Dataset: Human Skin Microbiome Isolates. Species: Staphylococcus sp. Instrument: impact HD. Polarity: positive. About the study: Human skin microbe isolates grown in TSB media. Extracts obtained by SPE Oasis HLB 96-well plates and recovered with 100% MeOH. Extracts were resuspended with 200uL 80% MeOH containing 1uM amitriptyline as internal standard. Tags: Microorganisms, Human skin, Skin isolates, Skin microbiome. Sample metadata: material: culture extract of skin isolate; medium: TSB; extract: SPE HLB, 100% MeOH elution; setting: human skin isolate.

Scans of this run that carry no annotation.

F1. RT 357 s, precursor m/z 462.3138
Major (over 50%)	462.3130
Moderate (15 to 50%)	350.1814
Minor (up to 15%)	299.0471

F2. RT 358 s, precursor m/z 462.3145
Major (over 50%)	462.3154
Minor (up to 15%)	225.0232 / 350.1852 / 351.1910 / 459.3492

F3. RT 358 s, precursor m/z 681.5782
Major (over 50%)	115.0555
Moderate (15 to 50%)	333.2796 / 351.2924 / 352.2766 / 353.2563 / 369.3029 / 681.5786
Minor (up to 15%)	116.0389 / 159.0489 / 349.2725 / 350.2618 / 367.2851 / 370.3087 / 679.5600

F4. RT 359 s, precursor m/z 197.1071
Major (over 50%)	154.0471
Moderate (15 to 50%)	70.0262 / 98.0256 / 124.0823 / 169.1083 / 197.1074
Minor (up to 15%)	72.0423 / 100.0402 / 121.0476 / 141.1094 / 153.0391 / 170.1116 / 180.0809

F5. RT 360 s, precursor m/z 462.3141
Major (over 50%)	462.3145
Minor (up to 15%)	225.0276 / 299.0459 / 350.1872 / 351.1886 / 459.3476 / 460.3433

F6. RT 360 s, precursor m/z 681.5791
Major (over 50%)	115.0555
Moderate (15 to 50%)	351.2910 / 352.2755 / 353.2576 / 369.3021 / 679.4218 / 681.5784
Minor (up to 15%)	116.0396 / 159.0506 / 333.2809 / 350.2609 / 367.2850 / 370.3055 / 679.5613

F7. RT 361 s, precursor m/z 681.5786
Major (over 50%)	115.0554
Moderate (15 to 50%)	351.2899 / 352.2795 / 369.3023 / 679.4196 / 681.5772
Minor (up to 15%)	116.0384 / 133.0691 / 159.0504 / 333.2777 / 349.2777 / 353.2736 / 370.3030 / 679.5654

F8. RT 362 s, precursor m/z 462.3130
Major (over 50%)	462.3160
Minor (up to 15%)	225.0231 / 350.1783 / 351.1891 / 459.3456

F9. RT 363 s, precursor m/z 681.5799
Major (over 50%)	115.0556 / 351.2900
Moderate (15 to 50%)	333.2794 / 352.2794 / 369.3016 / 681.5808
Minor (up to 15%)	116.0394 / 116.0578 / 133.0682 / 159.0511 / 353.2769 / 367.2861 / 679.4195 / 679.5652

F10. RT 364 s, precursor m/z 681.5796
Major (over 50%)	115.0554
Moderate (15 to 50%)	333.2786 / 351.2903 / 352.2795 / 369.3013 / 681.5777
Minor (up to 15%)	116.0397 / 133.0687 / 237.2040 / 349.2746 / 353.2766 / 370.3038 / 387.3108 / 679.5579

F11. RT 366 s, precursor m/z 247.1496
Major (over 50%)	124.0568
Moderate (15 to 50%)	120.0500 / 148.0593 / 154.0477
Minor (up to 15%)	107.0261 / 155.0505 / 165.0874 / 189.0896

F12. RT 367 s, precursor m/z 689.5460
Major (over 50%)	137.0406 / 689.5456
Moderate (15 to 50%)	115.0558 / 377.3032 / 378.2931 / 391.2856 / 395.3182 / 575.4611
Minor (up to 15%)	116.0380 / 141.0377 / 159.0506 / 392.2874 / 483.2305 / 576.4695

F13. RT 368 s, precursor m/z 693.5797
Major (over 50%)	115.0553 / 395.3195 / 690.5504 / 693.5767
Moderate (15 to 50%)	137.0406 / 311.2821 / 377.3074 / 378.2924 / 379.2981 / 523.4687
Minor (up to 15%)	70.0252 / 396.3164 / 524.4838 / 691.5479

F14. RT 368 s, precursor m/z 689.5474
Major (over 50%)	115.0552 / 137.0407 / 689.5451
Moderate (15 to 50%)	377.3059 / 378.2995 / 391.2897 / 395.3183 / 575.4632
Minor (up to 15%)	116.0401 / 133.0684 / 373.2769 / 392.2919 / 396.3213 / 576.4648

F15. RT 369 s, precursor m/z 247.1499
Major (over 50%)	124.0568
Moderate (15 to 50%)	98.0255 / 120.0499 / 148.0604 / 154.0482
Minor (up to 15%)	103.0218 / 107.0308 / 125.0597 / 126.0469 / 149.0608 / 165.0893 / 172.0899

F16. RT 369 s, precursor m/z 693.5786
Major (over 50%)	115.0555 / 377.3085
Moderate (15 to 50%)	116.0396 / 137.0393 / 311.2836 / 359.2963 / 378.3040 / 379.3097 / 395.3201 / 396.3215 / 523.4666 / 690.5552 / 691.5562 / 693.5778

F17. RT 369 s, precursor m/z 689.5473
Major (over 50%)	115.0556 / 689.5444
Moderate (15 to 50%)	137.0405 / 359.2954 / 377.3063 / 378.2890 / 391.2888 / 395.3204 / 575.4669
Minor (up to 15%)	116.0396 / 374.2553 / 392.2880 / 576.4669 / 687.5173

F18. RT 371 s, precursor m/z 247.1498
Major (over 50%)	124.0564
Moderate (15 to 50%)	120.0511 / 148.0612 / 154.0475
Minor (up to 15%)	98.0276 / 103.0229 / 125.0593 / 153.0382 / 165.0901 / 166.0943 / 172.0900 / 217.1156

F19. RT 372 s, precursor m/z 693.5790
Major (over 50%)	115.0559 / 395.3194
Moderate (15 to 50%)	311.2814 / 377.3097 / 378.2962 / 523.4705 / 690.5509 / 691.5450 / 693.5753
Minor (up to 15%)	116.0396 / 137.0397 / 359.2981 / 576.4625 / 691.5059

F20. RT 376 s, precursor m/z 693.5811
Major (over 50%)	115.0559 / 377.3068 / 690.5471
Moderate (15 to 50%)	116.0401 / 137.0418 / 311.2832 / 359.2944 / 378.3026 / 392.2902 / 395.3180 / 523.4707 / 691.5560 / 693.5789
Minor (up to 15%)	524.4725

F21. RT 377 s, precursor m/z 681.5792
Major (over 50%)	115.0554
Moderate (15 to 50%)	351.2908 / 352.2773 / 369.3014 / 681.5794
Minor (up to 15%)	70.0258 / 116.0403 / 116.0580 / 133.0682 / 159.0515 / 237.2033 / 333.2795 / 353.2794 / 370.3056

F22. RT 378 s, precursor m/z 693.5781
Major (over 50%)	115.0554 / 377.3067 / 693.5805
Moderate (15 to 50%)	116.0392 / 311.2847 / 378.2985 / 395.3206 / 396.3195 / 523.4712 / 690.5482
Minor (up to 15%)	137.0404 / 159.0522 / 359.2949 / 691.5500

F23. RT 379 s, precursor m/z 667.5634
Major (over 50%)	115.0555 / 351.2905
Moderate (15 to 50%)	116.0399 / 333.2789 / 352.2787 / 369.3025 / 667.5619
Minor (up to 15%)	70.0268 / 116.0584 / 133.0690 / 159.0513 / 237.2045 / 353.2805 / 370.3036

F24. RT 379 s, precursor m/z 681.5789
Major (over 50%)	115.0553 / 351.2906 / 369.3017
Moderate (15 to 50%)	352.2783 / 681.5779
Minor (up to 15%)	116.0398 / 116.0584 / 133.0680 / 159.0522 / 237.2029 / 333.2805 / 353.2786 / 370.3047 / 387.3138

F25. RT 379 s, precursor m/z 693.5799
Major (over 50%)	115.0554
Moderate (15 to 50%)	116.0395 / 137.0406 / 311.2802 / 377.3071 / 378.2968 / 395.3190 / 523.4667 / 690.5508 / 693.5806
Minor (up to 15%)	159.0517 / 359.2988 / 396.3228 / 691.5497

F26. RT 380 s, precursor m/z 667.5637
Major (over 50%)	115.0553
Moderate (15 to 50%)	116.0396 / 351.2903 / 352.2778 / 369.3018 / 667.5626
Minor (up to 15%)	70.0266 / 116.0581 / 133.0683 / 159.0513 / 237.2042 / 333.2796 / 353.2808 / 370.3044

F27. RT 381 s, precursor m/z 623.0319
Major (over 50%)	540.0035 / 623.0317
Moderate (15 to 50%)	393.9630 / 455.9828 / 475.9890 / 477.9850 / 558.0148
Minor (up to 15%)	289.9299 / 331.9422 / 351.9509 / 413.9706 / 415.9650 / 457.9796 / 541.0076

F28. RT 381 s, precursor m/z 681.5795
Major (over 50%)	115.0555 / 351.2894 / 681.5780
Moderate (15 to 50%)	333.2798 / 352.2788 / 369.3018
Minor (up to 15%)	70.0264 / 116.0398 / 116.0577 / 159.0515 / 237.2039 / 353.2801 / 370.3038 / 387.3147

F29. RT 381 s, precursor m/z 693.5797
Major (over 50%)	115.0556
Moderate (15 to 50%)	116.0407 / 137.0396 / 359.2969 / 377.3091 / 378.2961 / 395.3213 / 523.4728 / 576.4680 / 690.5497 / 693.5818
Minor (up to 15%)	311.2817 / 396.3238 / 691.5544

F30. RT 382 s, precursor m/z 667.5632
Major (over 50%)	115.0554 / 351.2906
Moderate (15 to 50%)	116.0396 / 333.2788 / 352.2784 / 369.3024 / 667.5626
Minor (up to 15%)	70.0263 / 116.0582 / 133.0689 / 159.0512 / 237.2032 / 353.2809 / 370.3051

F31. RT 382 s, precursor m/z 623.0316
Major (over 50%)	540.0034 / 623.0322
Moderate (15 to 50%)	393.9629 / 455.9818 / 475.9892 / 477.9849 / 558.0153
Minor (up to 15%)	289.9300 / 331.9421 / 351.9501 / 413.9695 / 415.9675 / 457.9785 / 541.0065

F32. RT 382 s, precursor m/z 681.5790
Major (over 50%)	115.0554 / 351.2914 / 681.5789
Moderate (15 to 50%)	352.2792 / 369.3015
Minor (up to 15%)	70.0264 / 116.0396 / 116.0584 / 133.0687 / 159.0507 / 237.2043 / 333.2784 / 353.2788 / 370.3055

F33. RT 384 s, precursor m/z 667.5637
Major (over 50%)	115.0555 / 351.2902
Moderate (15 to 50%)	116.0395 / 333.2792 / 352.2785 / 369.3022 / 667.5620
Minor (up to 15%)	70.0265 / 116.0586 / 133.0683 / 159.0508 / 237.2032 / 353.2800 / 370.3052

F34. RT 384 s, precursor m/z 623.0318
Major (over 50%)	540.0038 / 623.0316
Moderate (15 to 50%)	393.9634 / 455.9825 / 475.9893 / 477.9850 / 558.0155
Minor (up to 15%)	289.9292 / 331.9440 / 351.9491 / 413.9699 / 415.9648 / 457.9794 / 541.0056

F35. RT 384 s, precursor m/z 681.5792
Major (over 50%)	115.0554 / 351.2907 / 369.3022
Moderate (15 to 50%)	116.0399 / 352.2790 / 681.5782
Minor (up to 15%)	70.0259 / 116.0594 / 133.0687 / 159.0510 / 237.2028 / 333.2789 / 353.2793 / 370.3023

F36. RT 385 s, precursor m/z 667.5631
Major (over 50%)	115.0555 / 351.2909
Moderate (15 to 50%)	116.0394 / 352.2774 / 369.3013 / 667.5626
Minor (up to 15%)	70.0262 / 116.0580 / 133.0686 / 159.0511 / 237.2034 / 333.2798 / 353.2787 / 370.3032

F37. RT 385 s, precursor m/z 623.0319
Major (over 50%)	540.0037 / 623.0309
Moderate (15 to 50%)	393.9630 / 455.9825 / 475.9888 / 477.9847 / 558.0143
Minor (up to 15%)	289.9295 / 331.9442 / 351.9509 / 413.9696 / 415.9659 / 457.9777 / 541.0067

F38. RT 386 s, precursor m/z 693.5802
Major (over 50%)	115.0555 / 377.3073
Moderate (15 to 50%)	116.0397 / 137.0411 / 311.2809 / 378.2954 / 395.3173 / 523.4736 / 675.1252 / 690.5461 / 693.5790
Minor (up to 15%)	359.2928 / 396.3274 / 676.1263

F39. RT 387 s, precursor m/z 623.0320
Major (over 50%)	540.0038 / 623.0319
Moderate (15 to 50%)	393.9622 / 455.9820 / 475.9894 / 477.9851 / 558.0140
Minor (up to 15%)	289.9280 / 331.9427 / 351.9507 / 413.9696 / 415.9661 / 457.9769 / 541.0063

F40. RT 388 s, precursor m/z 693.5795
Major (over 50%)	115.0558 / 377.3068
Moderate (15 to 50%)	311.2809 / 378.2987 / 395.3191 / 690.5474 / 693.5782
Minor (up to 15%)	116.0390 / 359.2976 / 396.3183 / 523.4646 / 576.4655 / 675.1277 / 691.5580

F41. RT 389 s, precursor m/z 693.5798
Major (over 50%)	115.0558
Moderate (15 to 50%)	116.0397 / 311.2838 / 359.2956 / 377.3080 / 378.2970 / 395.3204 / 396.3234 / 523.4736 / 690.5488 / 693.5778
Minor (up to 15%)	70.0265 / 133.0683 / 159.0497

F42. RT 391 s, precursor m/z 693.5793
Major (over 50%)	115.0555
Moderate (15 to 50%)	311.2837 / 359.2981 / 377.3071 / 378.2988 / 395.3182 / 690.5456 / 693.5762
Minor (up to 15%)	116.0391 / 116.0581 / 137.0401 / 396.3162 / 523.4663 / 691.5605

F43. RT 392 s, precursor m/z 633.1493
Major (over 50%)	633.1484
Minor (up to 15%)	73.0076 / 223.0463 / 225.0351 / 284.9924 / 285.9949 / 286.9939 / 299.0536 / 300.0500 / 301.0488 / 355.0586 / 356.0620 / 357.0582 / 359.0180

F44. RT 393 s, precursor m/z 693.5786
Major (over 50%)	115.0555
Moderate (15 to 50%)	311.2838 / 359.2943 / 377.3071 / 378.2985 / 395.3179 / 690.5524 / 693.5768
Minor (up to 15%)	133.0686 / 159.0504 / 263.2184 / 523.4652 / 576.4703 / 691.5576

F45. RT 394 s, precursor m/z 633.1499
Major (over 50%)	633.1489
Minor (up to 15%)	223.0448 / 225.0429 / 227.0221 / 284.9965 / 286.9951 / 299.0525 / 300.0501 / 301.0470 / 355.0611 / 356.0585 / 357.0591 / 359.0556 / 361.0170

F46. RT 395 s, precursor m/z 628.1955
Major (over 50%)	223.0439 / 299.0489 / 355.0595
Moderate (15 to 50%)	225.0232 / 266.9858 / 281.0361 / 284.9959 / 356.0619 / 357.0584 / 359.0199 / 371.0934
Minor (up to 15%)	224.0448 / 300.0511 / 360.0205

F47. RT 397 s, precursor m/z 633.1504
Major (over 50%)	633.1490
Minor (up to 15%)	223.0458 / 224.0457 / 225.0401 / 284.9969 / 285.9992 / 286.9957 / 299.0446 / 300.0530 / 301.0459 / 355.0586 / 356.0610 / 357.0569 / 358.0603

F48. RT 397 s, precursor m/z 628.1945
Major (over 50%)	223.0444 / 355.0602
Moderate (15 to 50%)	73.0084 / 225.0239 / 281.0361 / 284.9946 / 285.9978 / 299.0478 / 300.0497 / 356.0612 / 357.0585 / 359.0201 / 371.0916 / 625.0365

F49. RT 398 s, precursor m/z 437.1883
Major (over 50%)	437.1865
Minor (up to 15%)	123.0107 / 183.1246 / 211.1270 / 229.1356 / 326.1931

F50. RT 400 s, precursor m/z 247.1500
Major (over 50%)	124.0566
Moderate (15 to 50%)	148.0597
Minor (up to 15%)	65.9933 / 83.0247 / 98.0266 / 107.0269 / 120.0490 / 125.0583 / 149.0654 / 153.0354 / 154.0475 / 165.0905

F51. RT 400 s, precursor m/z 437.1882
Major (over 50%)	437.1886
Minor (up to 15%)	183.1270 / 211.1252 / 229.1353 / 301.1065

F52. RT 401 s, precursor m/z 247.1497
Major (over 50%)	124.0572
Moderate (15 to 50%)	148.0602
Minor (up to 15%)	83.0251 / 98.0266 / 107.0283 / 120.0501 / 125.0603 / 154.0468 / 165.0899 / 172.0878 / 217.1112

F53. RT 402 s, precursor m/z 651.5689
Major (over 50%)	115.0549 / 351.2893 / 369.3037
Moderate (15 to 50%)	116.0402 / 244.1138 / 283.2474 / 352.2847 / 387.3117 / 651.5660
Minor (up to 15%)	309.2786 / 333.2797 / 353.2738 / 370.3034 / 397.3378

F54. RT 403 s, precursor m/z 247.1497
Major (over 50%)	124.0573
Moderate (15 to 50%)	148.0607
Minor (up to 15%)	70.0279 / 83.0248 / 98.0253 / 103.0248 / 107.0277 / 108.0323 / 120.0505 / 125.0591 / 154.0482 / 165.0883 / 189.0901

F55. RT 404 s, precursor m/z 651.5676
Major (over 50%)	115.0559 / 351.2899
Moderate (15 to 50%)	116.0398 / 244.1089 / 352.2812 / 369.3007 / 370.3029 / 651.5650
Minor (up to 15%)	133.0674 / 237.2044 / 283.2478 / 387.3098 / 397.3379 / 634.5645

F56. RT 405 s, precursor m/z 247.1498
Major (over 50%)	124.0568
Moderate (15 to 50%)	148.0601
Minor (up to 15%)	65.9924 / 98.0256 / 103.0205 / 107.0280 / 120.0508 / 125.0574 / 153.0391 / 154.0486 / 165.0885 / 189.0948 / 245.1118

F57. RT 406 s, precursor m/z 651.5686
Major (over 50%)	115.0554 / 351.2906
Moderate (15 to 50%)	116.0399 / 244.1141 / 333.2763 / 352.2787 / 369.3016 / 651.5682
Minor (up to 15%)	70.0272 / 116.0576 / 237.2032 / 283.2518 / 311.2782 / 397.3363

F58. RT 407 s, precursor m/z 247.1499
Major (over 50%)	124.0570
Moderate (15 to 50%)	148.0594
Minor (up to 15%)	70.0262 / 83.0251 / 98.0255 / 103.0220 / 107.0274 / 120.0512 / 125.0581 / 149.0657 / 154.0506 / 155.0515 / 165.0893 / 172.0899

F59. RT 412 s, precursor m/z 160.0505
Major (over 50%)	130.0365
Moderate (15 to 50%)	115.0252 / 117.0277 / 132.0500 / 143.0448 / 160.0509
Minor (up to 15%)	103.0191 / 131.0406 / 142.0376 / 144.0475 / 158.0371

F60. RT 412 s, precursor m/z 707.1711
Major (over 50%)	707.1704
Moderate (15 to 50%)	115.0553
Minor (up to 15%)	137.0400 / 299.0491 / 355.0627 / 356.0580 / 357.0604 / 359.0178 / 361.0158 / 377.3039 / 395.3211 / 703.5594 / 704.5694 / 705.5624

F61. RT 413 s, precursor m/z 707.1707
Major (over 50%)	707.1697
Minor (up to 15%)	115.0566 / 137.0403 / 223.0446 / 299.0505 / 301.0492 / 355.0624 / 356.0612 / 357.0584 / 361.0154 / 373.0902 / 377.3073 / 703.5657 / 704.5637

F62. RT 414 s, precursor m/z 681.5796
Major (over 50%)	115.0554 / 351.2901
Moderate (15 to 50%)	116.0394 / 352.2789 / 369.3019 / 681.5792
Minor (up to 15%)	70.0262 / 116.0590 / 133.0684 / 159.0516 / 237.2038 / 333.2797 / 353.2809 / 370.3051

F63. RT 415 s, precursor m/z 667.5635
Major (over 50%)	115.0555 / 351.2907 / 667.5620
Moderate (15 to 50%)	116.0400 / 352.2796 / 369.3011
Minor (up to 15%)	70.0262 / 116.0573 / 133.0678 / 159.0507 / 237.2026 / 333.2790 / 353.2804 / 370.3060

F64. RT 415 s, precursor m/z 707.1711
Major (over 50%)	707.1699
Minor (up to 15%)	115.0557 / 223.0441 / 284.9934 / 299.0488 / 300.0477 / 355.0602 / 356.0612 / 357.0575 / 358.0588 / 359.0214 / 361.0171 / 703.5615 / 704.5629

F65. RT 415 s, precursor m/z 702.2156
Major (over 50%)	355.0593
Moderate (15 to 50%)	223.0448 / 281.0385 / 284.9964 / 299.0494 / 356.0612 / 357.0579 / 359.0190 / 360.0193 / 371.0899 / 429.0821
Minor (up to 15%)	225.0225 / 266.9818 / 341.0063

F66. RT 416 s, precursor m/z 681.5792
Major (over 50%)	115.0554 / 351.2904
Moderate (15 to 50%)	116.0395 / 352.2769 / 369.3021 / 681.5788
Minor (up to 15%)	70.0266 / 116.0595 / 133.0686 / 159.0501 / 237.2043 / 333.2785 / 353.2791 / 370.3044

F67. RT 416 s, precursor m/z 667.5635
Major (over 50%)	115.0554 / 351.2903 / 667.5623
Moderate (15 to 50%)	352.2774 / 369.3025
Minor (up to 15%)	70.0260 / 116.0403 / 116.0578 / 133.0680 / 159.0510 / 237.2034 / 333.2796 / 353.2807 / 370.3045

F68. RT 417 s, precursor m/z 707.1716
Major (over 50%)	707.1703
Minor (up to 15%)	137.0413 / 223.0461 / 284.9947 / 299.0491 / 301.0465 / 355.0599 / 356.0592 / 357.0576 / 359.0199 / 361.0178 / 377.3079 / 703.5645 / 704.5621

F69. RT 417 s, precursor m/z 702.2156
Major (over 50%)	299.0489 / 355.0588
Moderate (15 to 50%)	137.0398 / 223.0451 / 225.0256 / 281.0372 / 284.9946 / 341.0066 / 356.0596 / 357.0583 / 359.0177 / 360.0196 / 371.0938 / 429.0810

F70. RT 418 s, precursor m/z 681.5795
Major (over 50%)	115.0553 / 351.2900
Moderate (15 to 50%)	116.0398 / 333.2796 / 352.2776 / 369.3022 / 681.5785
Minor (up to 15%)	70.0260 / 116.0572 / 133.0683 / 159.0514 / 237.2033 / 353.2791 / 370.3048

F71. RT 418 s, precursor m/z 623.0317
Major (over 50%)	540.0034 / 623.0318
Moderate (15 to 50%)	393.9626 / 413.9690 / 455.9823 / 475.9889 / 477.9841 / 558.0134
Minor (up to 15%)	289.9300 / 331.9438 / 351.9501 / 415.9656 / 457.9773 / 541.0063

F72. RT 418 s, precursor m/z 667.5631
Major (over 50%)	115.0555 / 351.2899 / 667.5627
Moderate (15 to 50%)	116.0392 / 352.2763 / 369.3014
Minor (up to 15%)	70.0262 / 116.0595 / 133.0699 / 159.0509 / 237.2020 / 333.2789 / 353.2794 / 370.3057

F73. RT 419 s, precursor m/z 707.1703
Major (over 50%)	707.1691
Moderate (15 to 50%)	115.0553 / 137.0407 / 377.3060 / 391.2869 / 395.3190 / 703.5580 / 704.5660
Minor (up to 15%)	184.0492 / 378.3047 / 538.4845 / 589.4788 / 591.4867 / 705.5623

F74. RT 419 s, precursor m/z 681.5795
Major (over 50%)	115.0554 / 351.2903 / 681.5787
Moderate (15 to 50%)	333.2792 / 352.2782 / 369.3021
Minor (up to 15%)	70.0263 / 116.0398 / 116.0578 / 133.0679 / 159.0508 / 237.2041 / 353.2794 / 370.3037

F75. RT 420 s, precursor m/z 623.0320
Major (over 50%)	540.0038 / 623.0317
Moderate (15 to 50%)	393.9630 / 455.9822 / 475.9891 / 477.9850 / 558.0145
Minor (up to 15%)	289.9300 / 331.9419 / 351.9498 / 413.9697 / 415.9647 / 457.9778 / 541.0071

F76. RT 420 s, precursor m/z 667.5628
Major (over 50%)	115.0553 / 351.2899
Moderate (15 to 50%)	116.0393 / 352.2774 / 369.3021 / 667.5616
Minor (up to 15%)	70.0261 / 133.0685 / 159.0508 / 237.2032 / 333.2786 / 353.2809 / 370.3048 / 387.3139

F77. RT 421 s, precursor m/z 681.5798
Major (over 50%)	115.0555 / 351.2902
Moderate (15 to 50%)	116.0397 / 352.2768 / 369.3023 / 681.5787
Minor (up to 15%)	70.0264 / 116.0582 / 133.0681 / 159.0514 / 237.2043 / 333.2789 / 353.2794 / 370.3058

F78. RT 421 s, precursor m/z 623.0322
Major (over 50%)	540.0037 / 623.0316
Moderate (15 to 50%)	393.9633 / 455.9833 / 475.9895 / 477.9846 / 558.0151
Minor (up to 15%)	289.9292 / 331.9429 / 351.9499 / 413.9698 / 415.9650 / 457.9791 / 541.0069

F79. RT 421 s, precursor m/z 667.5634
Major (over 50%)	115.0553 / 351.2904 / 667.5620
Moderate (15 to 50%)	116.0393 / 352.2781 / 369.3021
Minor (up to 15%)	70.0265 / 116.0576 / 159.0498 / 237.2045 / 311.2834 / 333.2803 / 353.2773 / 370.3041

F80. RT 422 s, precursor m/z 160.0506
Major (over 50%)	130.0364
Moderate (15 to 50%)	115.0238 / 132.0522 / 143.0441 / 160.0506
Minor (up to 15%)	117.0263 / 120.0248 / 131.0406 / 142.0379 / 158.0359

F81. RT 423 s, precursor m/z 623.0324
Major (over 50%)	540.0033 / 623.0316
Moderate (15 to 50%)	393.9630 / 455.9812 / 475.9896 / 477.9853 / 558.0149
Minor (up to 15%)	289.9297 / 331.9427 / 351.9492 / 413.9707 / 415.9648 / 457.9774 / 541.0054

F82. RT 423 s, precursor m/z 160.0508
Major (over 50%)	130.0355
Moderate (15 to 50%)	115.0231 / 117.0260 / 132.0527 / 143.0454 / 160.0516
Minor (up to 15%)	103.0215 / 120.0230 / 142.0392 / 158.0324

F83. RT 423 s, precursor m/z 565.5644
Major (over 50%)	282.2649 / 310.2989
Moderate (15 to 50%)	283.2675 / 309.3133 / 311.3013 / 327.3259
Minor (up to 15%)	281.2823 / 284.2806 / 299.2918 / 300.2938 / 312.3108 / 328.3287 / 341.2666 / 565.5697

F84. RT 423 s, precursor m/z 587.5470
Major (over 50%)	587.5482
Minor (up to 15%)	437.1876 / 558.0162 / 585.4274 / 586.0466

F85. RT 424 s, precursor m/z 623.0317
Major (over 50%)	540.0036 / 623.0321
Moderate (15 to 50%)	393.9630 / 413.9704 / 415.9658 / 455.9828 / 475.9889 / 477.9851 / 558.0150
Minor (up to 15%)	289.9290 / 331.9430 / 351.9502 / 457.9791 / 541.0081

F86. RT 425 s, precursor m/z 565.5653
Major (over 50%)	282.2652 / 310.2982
Moderate (15 to 50%)	281.2808 / 283.2691 / 299.2924 / 309.3122 / 311.3026 / 327.3264
Minor (up to 15%)	284.2748 / 300.2962 / 312.3112 / 328.3302

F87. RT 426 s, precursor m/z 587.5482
Major (over 50%)	587.5477
Minor (up to 15%)	123.0145 / 178.8789 / 437.1951 / 475.9819 / 558.0155 / 559.0182 / 585.4340 / 586.0424

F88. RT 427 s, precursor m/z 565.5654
Major (over 50%)	282.2650 / 310.2980
Moderate (15 to 50%)	281.2798 / 283.2672 / 299.2921 / 311.3025 / 327.3255
Minor (up to 15%)	284.2744 / 300.2968 / 309.3145 / 312.3122 / 328.3272 / 565.5635

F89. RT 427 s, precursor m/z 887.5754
Major (over 50%)	887.5750
Minor (up to 15%)	299.2433 / 300.2486 / 524.4719 / 631.3257 / 645.3452 / 646.3505 / 647.3669 / 659.3623

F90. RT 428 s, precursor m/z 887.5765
Major (over 50%)	887.5754
Minor (up to 15%)	299.2485 / 300.2523 / 524.4741 / 631.3254 / 632.3358 / 645.3481 / 646.3513 / 725.5432

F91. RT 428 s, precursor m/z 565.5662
Major (over 50%)	282.2650 / 310.2981
Moderate (15 to 50%)	283.2681 / 299.2917 / 311.3011 / 327.3242
Minor (up to 15%)	281.2797 / 284.2780 / 300.2956 / 309.3140 / 312.3101 / 328.3274 / 565.5624
